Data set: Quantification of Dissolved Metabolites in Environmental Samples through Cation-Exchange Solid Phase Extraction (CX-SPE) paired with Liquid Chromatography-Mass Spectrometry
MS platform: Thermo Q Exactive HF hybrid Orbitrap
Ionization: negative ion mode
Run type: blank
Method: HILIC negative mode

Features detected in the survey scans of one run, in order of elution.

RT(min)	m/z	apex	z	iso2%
2.26	152.034	4.0e4	-	-
2.26	111.008	4.0e4	-	-
2.26	181.086	3.9e4	-	-
2.26	153.055	3.8e4	-	-
2.28	312.171	1.9e5	-	-
2.28	170.082	1.6e5	-	-
2.28	119.024	1.3e5	-	-
2.28	192.066	1.3e5	-	-
2.28	99.044	9.8e4	-	-
2.28	313.176	7.1e4	-	-
2.28	231.088	6.6e4	-	-
2.28	269.103	4.8e4	-	-
2.28	130.086	4.2e4	-	-
2.29	178.054	6.8e4	-	-
2.29	61.017	6.2e4	-	-
2.29	155.107	4.5e4	-	-
2.29	203.056	3.9e4	-	-
2.31	188.035	9.4e4	-	-
2.31	243.088	6.5e4	-	-
2.31	173.035	4.3e4	-	-
2.31	207.050	4.2e4	-	-
2.31	166.093	4.1e4	-	-
2.31	82.960	3.9e4	-	-
2.32	167.053	1.5e5	-	-
2.32	420.170	7.0e4	-	-
2.32	88.987	5.7e4	-	-
2.34	143.034	1.3e5	-	-
2.34	393.010	4.2e4	-	-
2.34	162.030	3.6e4	-	-
2.35	227.129	1.1e5	-	-
2.35	312.012	7.0e4	-	-
2.35	421.170	5.4e4	-	-
2.35	208.043	5.3e4	-	-
2.35	228.070	4.2e4	-	-
2.35	503.208	4.1e4	-	-
2.35	140.985	4.0e4	-	-
2.35	87.019	3.7e4	-	-
2.35	116.034	3.7e4	-	-
2.37	156.066	1.1e5	-	-
2.37	227.227	5.7e4	-	-
2.37	310.130	5.1e4	-	-
2.37	227.057	4.7e4	-	-
2.38	102.055	9.9e4	-	-
2.38	112.014	3.8e4	-	-
2.40	98.024	2.2e5	-	-
2.40	133.991	1.7e5	-	-
2.40	167.053	1.6e5	-	-
2.40	238.072	1.3e5	-	-
2.40	164.046	5.9e4	-	-
2.40	170.101	5.2e4	-	-
2.40	632.258	3.8e4	-	-
2.42	184.109	7.6e4	-	-
2.42	140.046	5.7e4	-	-
2.42	139.975	3.7e4	-	-
2.43	93.008	2.1e5	-	-
2.43	97.040	1.7e5	-	-
2.43	108.019	1.5e5	-	-
2.43	123.067	1.4e5	-	-
2.43	104.024	1.1e5	-	-
2.43	156.996	1.0e5	-	-
2.43	74.024	1.0e5	-	-
2.43	138.030	6.8e4	-	-
2.43	150.030	6.0e4	-	-
2.43	129.030	5.5e4	-	-
2.43	183.004	5.0e4	-	-
2.43	100.003	4.7e4	-	-
2.43	115.050	4.3e4	-	-
2.43	180.077	3.8e4	-	-
2.45	272.019	1.5e5	-	-
2.45	355.098	1.5e5	-	-
2.45	202.073	1.2e5	-	-
2.45	76.987	1.1e5	-	-
2.45	151.006	9.2e4	-	-
2.45	210.932	7.2e4	-	-
2.45	162.959	6.8e4	-	-
2.45	126.904	5.1e4	-	-
2.45	257.940	4.6e4	-	-
2.48	152.046	8.2e4	-	-
2.48	137.046	6.7e4	-	-
2.48	159.030	6.0e4	-	-
2.48	147.030	5.4e4	-	-
2.48	197.083	4.6e4	-	-
2.48	149.082	4.4e4	-	-
2.48	82.960	4.4e4	-	-
2.49	196.065	1.2e5	-	-
2.49	146.965	8.2e4	-	-
2.49	155.946	4.3e4	-	-
2.51	170.060	6.3e4	-	-
2.51	61.027	5.4e4	-	-
2.52	159.102	3.7e4	-	-
2.54	61.001	1.9e5	-	-
2.54	119.034	7.1e4	-	-
2.54	215.010	4.9e4	-	-
2.56	173.083	2.3e5	-	-
2.56	116.024	2.3e5	-	-
2.56	162.078	2.3e5	-	-
2.56	93.008	2.2e5	-	-
2.56	135.067	2.1e5	-	-
2.56	108.019	1.7e5	-	-
2.56	89.013	1.6e5	-	-
